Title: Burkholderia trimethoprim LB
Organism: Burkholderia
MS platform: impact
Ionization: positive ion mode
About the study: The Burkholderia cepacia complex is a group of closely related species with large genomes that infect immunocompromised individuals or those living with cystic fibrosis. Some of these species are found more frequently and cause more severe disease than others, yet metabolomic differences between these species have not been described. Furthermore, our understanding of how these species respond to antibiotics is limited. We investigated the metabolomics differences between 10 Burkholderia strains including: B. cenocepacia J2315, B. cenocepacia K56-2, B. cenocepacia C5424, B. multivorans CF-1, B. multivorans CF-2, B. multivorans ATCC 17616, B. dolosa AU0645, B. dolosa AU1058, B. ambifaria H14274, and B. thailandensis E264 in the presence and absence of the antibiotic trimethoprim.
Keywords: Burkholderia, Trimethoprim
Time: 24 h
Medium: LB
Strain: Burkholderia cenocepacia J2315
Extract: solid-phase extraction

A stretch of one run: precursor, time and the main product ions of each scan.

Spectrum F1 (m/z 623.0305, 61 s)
m=623.0323;h=100, m=559.0201;h=4, m=558.0176;h=29, m=541.0101;h=9, m=540.0072;h=75, m=478.9890;h=5, m=477.9902;h=40, m=475.9939;h=29, m=457.9836;h=7, m=455.9880;h=26, m=415.9734;h=20, m=413.9769;h=21, m=411.9808;h=4, m=395.9678;h=7, m=393.9710;h=33, m=391.9755;h=4, m=373.9643;h=6, m=353.9565;h=8, m=352.9464;h=5, m=351.9608;h=15, m=349.9643;h=4, m=333.9501;h=8, m=331.9544;h=19, m=329.9583;h=6, m=311.9484;h=6, m=309.9515;h=5, m=292.9230;h=4, m=291.9394;h=8, m=290.9278;h=7, m=289.9442;h=12, m=287.9473;h=6, m=274.9330;h=5, m=269.9370;h=10, m=267.9414;h=4, m=248.9796;h=4, m=125.9914;h=7

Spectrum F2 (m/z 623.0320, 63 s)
m=623.0315;h=100, m=558.0170;h=30, m=541.0101;h=10, m=540.0059;h=81, m=478.9918;h=6, m=477.9898;h=47, m=475.9938;h=33, m=457.9832;h=8, m=455.9865;h=29, m=415.9728;h=21, m=413.9765;h=25, m=411.9810;h=5, m=395.9671;h=7, m=393.9705;h=38, m=391.9738;h=5, m=373.9629;h=8, m=371.9685;h=4, m=353.9554;h=8, m=352.9448;h=6, m=351.9603;h=16, m=349.9641;h=5, m=333.9493;h=7, m=331.9535;h=24, m=329.9580;h=7, m=311.9474;h=7, m=309.9515;h=5, m=292.9235;h=4, m=291.9397;h=8, m=290.9269;h=9, m=289.9426;h=15, m=287.9479;h=6, m=274.9329;h=6, m=269.9376;h=10, m=267.9424;h=5, m=186.9625;h=5, m=125.9915;h=9

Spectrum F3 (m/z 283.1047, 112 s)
m=283.1049;h=100, m=281.0798;h=13, m=268.0080;h=6, m=120.0822;h=4, m=84.9595;h=23, m=70.0651;h=5

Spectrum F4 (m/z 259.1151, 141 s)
m=259.1145;h=100, m=120.0797;h=10, m=110.0714;h=5, m=86.0966;h=6, m=84.0810;h=20, m=70.0650;h=17

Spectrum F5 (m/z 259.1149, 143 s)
m=259.1150;h=100, m=136.0754;h=5, m=120.0811;h=11, m=110.0706;h=5, m=84.0810;h=18, m=70.0649;h=13

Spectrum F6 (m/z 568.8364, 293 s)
m=568.8359;h=27, m=567.3272;h=1, m=469.2473;h=3, m=468.2453;h=11, m=454.2837;h=1, m=440.2505;h=2, m=371.1944;h=1, m=359.1911;h=1, m=356.2186;h=2, m=340.2059;h=2, m=339.2024;h=9, m=329.1819;h=4, m=244.1317;h=1, m=243.1362;h=3, m=242.1503;h=1, m=232.1176;h=1, m=231.1158;h=11, m=230.1130;h=100, m=229.1537;h=4, m=228.1699;h=4, m=227.1212;h=2, m=226.1186;h=19, m=213.0869;h=9, m=212.1025;h=1, m=211.1429;h=1, m=198.1234;h=3, m=197.1290;h=1, m=183.1497;h=3, m=133.0604;h=4, m=129.1019;h=6, m=116.0701;h=2, m=115.0865;h=2, m=86.0964;h=4, m=84.0813;h=2, m=72.0803;h=3, m=70.0650;h=19

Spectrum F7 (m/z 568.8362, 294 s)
m=568.8368;h=37, m=566.3667;h=1, m=553.3353;h=1, m=502.8112;h=1, m=469.2482;h=3, m=468.2451;h=13, m=454.2850;h=2, m=453.2821;h=1, m=440.2505;h=2, m=371.1927;h=1, m=356.2212;h=1, m=340.2057;h=2, m=339.2026;h=10, m=329.1814;h=4, m=243.1362;h=3, m=232.1180;h=1, m=231.1161;h=11, m=230.1132;h=100, m=228.1703;h=4, m=227.1213;h=2, m=226.1182;h=18, m=213.0869;h=9, m=198.1240;h=3, m=197.1281;h=1, m=183.1490;h=1, m=133.0605;h=5, m=129.1019;h=6, m=115.0865;h=2, m=86.0966;h=4, m=84.0809;h=2, m=72.0807;h=3, m=70.0651;h=17

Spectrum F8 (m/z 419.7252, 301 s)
m=399.2030;h=4, m=366.2213;h=3, m=365.2177;h=14, m=353.6991;h=1, m=338.2257;h=2, m=337.2234;h=8, m=302.1492;h=1, m=252.1341;h=5, m=246.1315;h=1, m=245.1283;h=11, m=240.1707;h=4, m=232.1187;h=1, m=231.1163;h=10, m=230.1133;h=100, m=224.1411;h=1, m=218.1359;h=3, m=217.1336;h=17, m=213.0870;h=9, m=184.1521;h=2, m=183.1490;h=12, m=156.0846;h=2, m=155.0812;h=26, m=138.1281;h=2, m=133.0608;h=5, m=127.0866;h=5, m=120.0808;h=4, m=116.0712;h=1, m=86.0964;h=3, m=71.0683;h=3, m=70.0651;h=46

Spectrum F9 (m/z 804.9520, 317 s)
m=639.3521;h=2, m=638.3530;h=4, m=620.3422;h=1, m=537.3062;h=1, m=532.3032;h=5, m=531.3005;h=26, m=530.2970;h=87, m=527.2842;h=3, m=409.2448;h=3, m=399.2026;h=3, m=377.2274;h=2, m=376.2236;h=7, m=371.2064;h=1, m=331.1633;h=1, m=325.1879;h=2, m=308.1980;h=5, m=303.1530;h=2, m=302.1503;h=9, m=284.1392;h=2, m=274.1550;h=3, m=245.1279;h=2, m=231.1613;h=2, m=230.1576;h=12, m=229.1547;h=100, m=228.1350;h=3, m=217.1342;h=1, m=215.1381;h=2, m=200.1401;h=2, m=183.1489;h=1, m=156.0846;h=1, m=155.0817;h=15, m=127.0868;h=4, m=120.0805;h=3, m=70.0649;h=4

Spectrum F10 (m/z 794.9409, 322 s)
m=532.3030;h=4, m=531.2994;h=22, m=530.2961;h=70, m=399.2022;h=3, m=377.2260;h=2, m=376.2220;h=7, m=303.1539;h=2, m=302.1496;h=10, m=284.1391;h=2, m=274.1554;h=2, m=245.1279;h=1, m=231.1606;h=1, m=230.1574;h=12, m=229.1541;h=100, m=155.0811;h=12, m=127.0867;h=3, m=120.0803;h=3, m=70.0648;h=2

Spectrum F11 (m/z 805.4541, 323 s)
m=639.3535;h=2, m=638.3508;h=3, m=552.2767;h=3, m=537.3018;h=2, m=532.3018;h=5, m=531.3004;h=27, m=530.2961;h=85, m=527.2825;h=3, m=427.2563;h=2, m=409.2456;h=2, m=399.2049;h=3, m=377.2232;h=2, m=376.2234;h=6, m=371.2078;h=1, m=326.2073;h=1, m=325.1877;h=2, m=308.1961;h=4, m=303.1517;h=2, m=302.1495;h=11, m=284.1397;h=2, m=274.1558;h=3, m=245.1271;h=2, m=231.1610;h=1, m=230.1576;h=12, m=230.1134;h=1, m=229.1543;h=100, m=228.1329;h=2, m=217.1337;h=2, m=215.1391;h=2, m=200.1394;h=2, m=156.0844;h=2, m=155.0814;h=14, m=127.0860;h=5, m=120.0801;h=2, m=70.0653;h=4

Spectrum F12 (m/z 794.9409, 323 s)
m=532.3028;h=4, m=531.2993;h=20, m=530.2963;h=65, m=399.2020;h=3, m=377.2252;h=2, m=376.2228;h=6, m=371.2065;h=1, m=303.1529;h=2, m=302.1492;h=9, m=284.1383;h=1, m=274.1548;h=3, m=245.1284;h=1, m=231.1600;h=1, m=230.1571;h=12, m=229.1541;h=100, m=155.0813;h=12, m=127.0862;h=4, m=120.0803;h=3, m=70.0652;h=2

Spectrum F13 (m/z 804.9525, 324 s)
m=639.3541;h=1, m=638.3497;h=3, m=552.2792;h=3, m=532.3044;h=5, m=531.3003;h=25, m=530.2974;h=84, m=527.2844;h=3, m=427.2554;h=3, m=409.2473;h=2, m=399.2030;h=3, m=377.2245;h=2, m=376.2226;h=7, m=376.1860;h=1, m=326.2075;h=1, m=325.1868;h=2, m=308.1974;h=4, m=303.1530;h=2, m=302.1501;h=8, m=284.1400;h=3, m=274.1537;h=2, m=245.1259;h=2, m=244.1286;h=1, m=231.1582;h=1, m=230.1578;h=11, m=230.1119;h=1, m=229.1544;h=100, m=228.1351;h=2, m=217.1351;h=1, m=215.1387;h=2, m=200.1378;h=2, m=156.0840;h=1, m=155.0814;h=15, m=127.0865;h=4, m=120.0806;h=3, m=70.0649;h=4

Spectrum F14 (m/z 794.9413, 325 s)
m=532.3031;h=4, m=531.3009;h=20, m=530.2973;h=66, m=399.2041;h=3, m=377.2260;h=2, m=376.2232;h=7, m=371.2077;h=1, m=303.1532;h=2, m=302.1506;h=9, m=284.1394;h=2, m=274.1547;h=2, m=245.1286;h=2, m=231.1597;h=1, m=230.1580;h=12, m=229.1546;h=100, m=217.1338;h=1, m=155.0818;h=13, m=127.0863;h=3, m=120.0810;h=3, m=70.0652;h=2

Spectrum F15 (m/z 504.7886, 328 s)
m=504.7902;h=4, m=469.2474;h=1, m=468.2462;h=5, m=438.7642;h=1, m=438.2711;h=2, m=410.2763;h=1, m=371.1927;h=1, m=339.2026;h=6, m=329.1830;h=3, m=325.1870;h=4, m=307.1763;h=2, m=243.1352;h=2, m=242.1499;h=1, m=232.1184;h=1, m=231.1168;h=11, m=230.1136;h=100, m=229.1549;h=4, m=227.1216;h=2, m=226.1186;h=16, m=214.1556;h=1, m=214.0908;h=1, m=213.0873;h=8, m=198.1249;h=3, m=197.1287;h=4, m=169.1339;h=3, m=133.0609;h=4, m=115.0863;h=2, m=101.0708;h=5, m=86.0967;h=3, m=84.0446;h=1, m=72.0810;h=4, m=71.0686;h=2, m=70.0652;h=22

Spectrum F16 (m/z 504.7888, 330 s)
m=504.7905;h=5, m=469.2491;h=1, m=468.2451;h=5, m=440.2537;h=1, m=439.2697;h=1, m=438.2710;h=2, m=371.1941;h=1, m=340.2062;h=1, m=339.2024;h=6, m=329.1805;h=3, m=325.1876;h=4, m=307.1778;h=2, m=243.1354;h=2, m=242.1491;h=1, m=232.1177;h=2, m=231.1165;h=11, m=230.1136;h=100, m=229.1550;h=5, m=227.1218;h=2, m=226.1188;h=16, m=214.1554;h=2, m=214.0907;h=1, m=213.0878;h=9, m=198.1242;h=3, m=197.1290;h=5, m=169.1339;h=3, m=133.0610;h=5, m=116.0704;h=1, m=115.0865;h=3, m=102.0553;h=1, m=101.0712;h=5, m=86.0963;h=4, m=84.0443;h=1, m=72.0810;h=4, m=71.0684;h=1, m=70.0652;h=24

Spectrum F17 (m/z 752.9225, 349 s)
m=752.9218;h=45, m=744.4106;h=3, m=655.3669;h=5, m=654.3641;h=22, m=653.3617;h=65, m=639.3555;h=3, m=638.3516;h=10, m=636.3410;h=3, m=635.3519;h=4, m=620.3398;h=4, m=545.2935;h=6, m=540.2780;h=5, m=537.3045;h=6, m=523.2606;h=4, m=522.2672;h=4, m=454.2489;h=6, m=453.2458;h=25, m=426.2386;h=4, m=425.2501;h=9, m=409.2446;h=5, m=408.2279;h=3, m=391.2347;h=3, m=360.1921;h=6, m=357.1887;h=5, m=341.1639;h=6, m=340.1614;h=32, m=331.1610;h=3, m=316.1864;h=14, m=312.1674;h=3, m=308.1966;h=6, m=230.1141;h=7, m=226.1186;h=17, m=216.1419;h=12, m=215.1391;h=100, m=173.1287;h=5, m=70.0651;h=14

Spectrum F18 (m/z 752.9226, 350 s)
m=752.9216;h=39, m=655.3661;h=4, m=654.3644;h=20, m=653.3616;h=56, m=638.3517;h=10, m=635.3510;h=4, m=620.3425;h=3, m=545.2935;h=5, m=540.2791;h=5, m=537.3042;h=5, m=523.2613;h=3, m=522.2682;h=4, m=454.2474;h=5, m=453.2462;h=22, m=426.2413;h=5, m=425.2508;h=10, m=409.2446;h=5, m=408.2244;h=3, m=391.2348;h=4, m=360.1927;h=9, m=357.1907;h=4, m=341.1672;h=6, m=340.1619;h=32, m=331.1619;h=5, m=316.1875;h=14, m=312.1677;h=3, m=308.1973;h=5, m=296.1971;h=3, m=230.1136;h=6, m=226.1189;h=18, m=216.1426;h=12, m=215.1392;h=100, m=198.1230;h=3, m=173.1291;h=5, m=101.0708;h=3, m=70.0655;h=13

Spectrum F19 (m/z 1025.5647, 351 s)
m=1025.5681;h=100, m=829.4358;h=5, m=828.4336;h=20, m=827.4307;h=44, m=810.4060;h=2, m=782.4645;h=5, m=781.4611;h=11, m=683.3964;h=2, m=682.3929;h=6, m=654.4039;h=3, m=653.4026;h=5, m=585.3321;h=3, m=584.3273;h=15, m=583.3242;h=48, m=556.3343;h=2, m=555.3300;h=6, m=554.3345;h=3, m=486.2709;h=6, m=473.2942;h=2, m=472.2917;h=7, m=456.2688;h=5, m=455.2656;h=20, m=427.2704;h=5, m=373.1725;h=4, m=359.2093;h=2, m=358.2120;h=2, m=356.1479;h=4, m=355.1614;h=6, m=343.1842;h=3, m=342.1811;h=14, m=314.1864;h=2, m=296.1969;h=2, m=245.1140;h=9, m=199.1442;h=4, m=120.0806;h=2, m=70.0653;h=2

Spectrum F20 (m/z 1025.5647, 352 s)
m=1025.5680;h=100, m=829.4369;h=7, m=828.4343;h=26, m=827.4315;h=59, m=810.4065;h=2, m=782.4657;h=7, m=781.4618;h=15, m=683.3965;h=3, m=682.3936;h=9, m=654.4044;h=4, m=653.4026;h=6, m=585.3316;h=4, m=584.3274;h=20, m=583.3245;h=61, m=566.2999;h=2, m=556.3336;h=3, m=555.3311;h=8, m=554.3341;h=4, m=486.2707;h=7, m=472.2919;h=8, m=456.2685;h=6, m=455.2654;h=22, m=427.2712;h=5, m=373.1721;h=4, m=359.2091;h=3, m=358.2129;h=2, m=356.1469;h=4, m=355.1616;h=6, m=343.1845;h=3, m=342.1813;h=16, m=296.1971;h=2, m=245.1139;h=11, m=199.1443;h=5, m=148.0607;h=2, m=120.0807;h=3, m=70.0653;h=3

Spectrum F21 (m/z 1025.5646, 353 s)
m=1025.5671;h=100, m=829.4340;h=6, m=828.4318;h=24, m=827.4284;h=54, m=810.4032;h=2, m=782.4621;h=6, m=781.4593;h=14, m=730.3762;h=2, m=683.3933;h=3, m=682.3917;h=7, m=654.4023;h=3, m=653.4006;h=6, m=585.3289;h=3, m=584.3251;h=18, m=583.3223;h=56, m=566.2972;h=2, m=556.3321;h=2, m=555.3282;h=7, m=554.3322;h=3, m=486.2688;h=7, m=472.2900;h=7, m=456.2672;h=6, m=455.2637;h=20, m=427.2690;h=5, m=373.1707;h=4, m=359.2070;h=2, m=356.1458;h=3, m=355.1602;h=6, m=343.1830;h=3, m=342.1801;h=14, m=296.1958;h=2, m=245.1130;h=10, m=199.1436;h=4, m=148.0598;h=2, m=120.0803;h=2, m=70.0649;h=3

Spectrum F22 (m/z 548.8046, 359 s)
m=507.2589;h=6, m=497.2707;h=2, m=484.7654;h=1, m=479.2650;h=1, m=420.2278;h=3, m=419.7259;h=12, m=399.2021;h=3, m=365.2173;h=7, m=360.1913;h=3, m=338.2267;h=1, m=337.2228;h=15, m=316.1499;h=1, m=264.1423;h=1, m=263.1385;h=12, m=252.1339;h=8, m=245.1277;h=9, m=240.1699;h=4, m=235.1437;h=12, m=231.1158;h=6, m=230.1130;h=100, m=229.1542;h=1, m=217.1333;h=10, m=213.0864;h=8, m=211.1436;h=2, m=183.1486;h=12, m=155.0812;h=12, m=136.0753;h=15, m=133.0605;h=4, m=120.0808;h=1, m=86.0963;h=1, m=72.0808;h=2, m=70.0650;h=22

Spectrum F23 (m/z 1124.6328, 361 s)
m=1124.6318;h=100, m=1122.5569;h=20, m=1100.5804;h=2, m=928.5017;h=5, m=927.4982;h=19, m=926.4953;h=35, m=783.4643;h=1, m=782.4628;h=7, m=781.4590;h=15, m=682.3900;h=3, m=654.4028;h=3, m=653.4025;h=4, m=585.3277;h=2, m=584.3262;h=10, m=583.3223;h=28, m=555.3337;h=3, m=554.3345;h=1, m=486.2719;h=3, m=473.2440;h=1, m=472.2917;h=4, m=472.2401;h=6, m=456.2683;h=3, m=455.2650;h=11, m=455.2171;h=2, m=454.2292;h=4, m=427.2683;h=2, m=359.2081;h=2, m=345.1856;h=2, m=344.1804;h=11, m=343.1834;h=2, m=342.1801;h=8, m=296.1955;h=2, m=229.1175;h=2, m=227.1030;h=1, m=199.1435;h=3, m=70.0648;h=2

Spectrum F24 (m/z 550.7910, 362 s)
m=550.7921;h=10, m=508.2629;h=2, m=507.2589;h=5, m=497.2706;h=2, m=420.7290;h=1, m=420.2274;h=5, m=419.7257;h=11, m=399.2024;h=3, m=366.2206;h=2, m=365.2179;h=7, m=360.1921;h=3, m=338.2258;h=3, m=337.2232;h=16, m=264.1415;h=2, m=263.1387;h=12, m=252.1340;h=8, m=246.1315;h=1, m=245.1281;h=9, m=240.1701;h=4, m=236.1472;h=2, m=235.1438;h=12, m=231.1161;h=11, m=230.1131;h=100, m=229.1543;h=7, m=217.1334;h=9, m=213.0867;h=8, m=211.1437;h=5, m=184.1520;h=1, m=183.1490;h=14, m=155.0813;h=11, m=137.0786;h=1, m=136.0755;h=15, m=133.0606;h=4, m=86.0965;h=2, m=72.0808;h=2, m=70.0651;h=24

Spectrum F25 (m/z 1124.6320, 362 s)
m=1124.6348;h=100, m=1122.5590;h=19, m=928.5022;h=5, m=927.5001;h=18, m=926.4965;h=36, m=783.4670;h=2, m=782.4639;h=7, m=781.4602;h=15, m=683.3967;h=1, m=682.3913;h=4, m=654.4064;h=2, m=653.4022;h=4, m=585.3278;h=3, m=584.3275;h=10, m=583.3241;h=29, m=555.3295;h=3, m=554.3324;h=2, m=486.2723;h=3, m=473.2435;h=2, m=472.2897;h=3, m=472.2401;h=6, m=456.2682;h=3, m=455.2647;h=10, m=455.2238;h=2, m=454.2286;h=4, m=427.2708;h=2, m=359.2096;h=2, m=345.1848;h=2, m=344.1814;h=12, m=343.1832;h=2, m=342.1810;h=9, m=296.1969;h=2, m=247.1286;h=1, m=229.1187;h=1, m=199.1444;h=2, m=70.0650;h=1

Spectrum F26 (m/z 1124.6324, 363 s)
m=1124.6338;h=100, m=1122.5591;h=16, m=928.5015;h=5, m=927.5001;h=18, m=926.4976;h=36, m=783.4633;h=1, m=782.4633;h=7, m=781.4606;h=15, m=682.3928;h=3, m=654.4056;h=2, m=653.4014;h=4, m=585.3293;h=2, m=584.3282;h=10, m=583.3243;h=30, m=555.3298;h=3, m=554.3333;h=2, m=486.2726;h=3, m=472.2932;h=4, m=472.2404;h=6, m=456.2681;h=3, m=455.2653;h=11, m=455.2284;h=2, m=454.2310;h=4, m=427.2707;h=2, m=359.2089;h=2, m=345.1853;h=2, m=344.1820;h=11, m=343.1838;h=2, m=342.1812;h=9, m=314.1854;h=1, m=296.1967;h=2, m=247.1289;h=1, m=229.1184;h=1, m=227.1040;h=1, m=199.1440;h=3, m=70.0647;h=2

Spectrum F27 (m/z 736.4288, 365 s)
m=736.4247;h=10, m=638.3565;h=1, m=551.7944;h=1, m=551.2922;h=2, m=550.7932;h=3, m=376.1873;h=1, m=365.2208;h=2, m=337.2212;h=1, m=312.1920;h=2, m=308.1966;h=1, m=263.1385;h=2, m=261.1244;h=3, m=245.1299;h=2, m=244.1288;h=1, m=233.1283;h=3, m=230.1136;h=8, m=229.1547;h=3, m=228.1339;h=2, m=217.1327;h=2, m=215.1338;h=2, m=214.1269;h=11, m=213.1233;h=100, m=212.1023;h=1, m=211.1438;h=1, m=200.1404;h=4, m=197.1294;h=2, m=183.1502;h=3, m=169.1341;h=2, m=136.0753;h=1, m=116.0703;h=4, m=86.0963;h=2, m=72.0810;h=3, m=70.0650;h=8

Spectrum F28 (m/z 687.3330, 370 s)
m=687.3312;h=48, m=679.3210;h=2, m=678.8218;h=4, m=678.3234;h=3, m=619.2721;h=5, m=588.3174;h=3, m=587.8145;h=4, m=553.3365;h=2, m=535.2224;h=3, m=534.2209;h=10, m=516.2102;h=2, m=472.2042;h=3, m=441.2529;h=7, m=440.2498;h=29, m=343.1985;h=4, m=326.1719;h=2, m=314.1485;h=3, m=309.1465;h=6, m=288.1189;h=11, m=244.1289;h=11, m=235.1158;h=3, m=230.1577;h=12, m=229.1545;h=100, m=217.0816;h=18, m=212.1027;h=19, m=195.0754;h=2, m=189.0870;h=5, m=185.0914;h=5, m=184.1079;h=4, m=183.1489;h=4, m=167.0811;h=8, m=120.0801;h=3, m=116.0703;h=3, m=110.0714;h=10, m=86.0967;h=5, m=70.0650;h=25

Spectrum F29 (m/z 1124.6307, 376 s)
m=1124.6333;h=100, m=928.5023;h=5, m=927.4996;h=19, m=926.4970;h=40, m=909.4727;h=2, m=783.4649;h=2, m=782.4633;h=8, m=781.4603;h=17, m=682.3920;h=4, m=654.4063;h=2, m=653.4031;h=5, m=585.3292;h=3, m=584.3270;h=13, m=583.3242;h=36, m=555.3306;h=4, m=554.3344;h=2, m=486.2704;h=3, m=473.2442;h=2, m=472.2906;h=4, m=472.2398;h=7, m=456.2685;h=3, m=455.2648;h=13, m=455.2180;h=2, m=454.2284;h=5, m=427.2713;h=2, m=359.2068;h=2, m=345.1849;h=2, m=344.1818;h=11, m=343.1847;h=2, m=342.1807;h=9, m=314.1856;h=2, m=296.1962;h=2, m=247.1292;h=2, m=229.1180;h=2, m=199.1440;h=3, m=70.0649;h=2

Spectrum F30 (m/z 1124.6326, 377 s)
m=1124.6333;h=100, m=928.5019;h=6, m=927.4997;h=21, m=926.4966;h=40, m=909.4719;h=2, m=783.4674;h=2, m=782.4628;h=8, m=781.4593;h=18, m=753.4697;h=1, m=683.3945;h=2, m=682.3928;h=4, m=654.4039;h=2, m=653.4011;h=5, m=585.3278;h=3, m=584.3268;h=13, m=583.3237;h=36, m=555.3296;h=4, m=554.3333;h=2, m=486.2704;h=3, m=473.2423;h=2, m=472.2910;h=4, m=472.2394;h=7, m=456.2686;h=4, m=455.2642;h=13, m=455.2227;h=3, m=454.2287;h=5, m=427.2694;h=2, m=359.2079;h=2, m=345.1841;h=2, m=344.1812;h=11, m=343.1853;h=2, m=342.1809;h=10, m=314.1859;h=1, m=296.1964;h=2, m=199.1440;h=3, m=70.0653;h=1
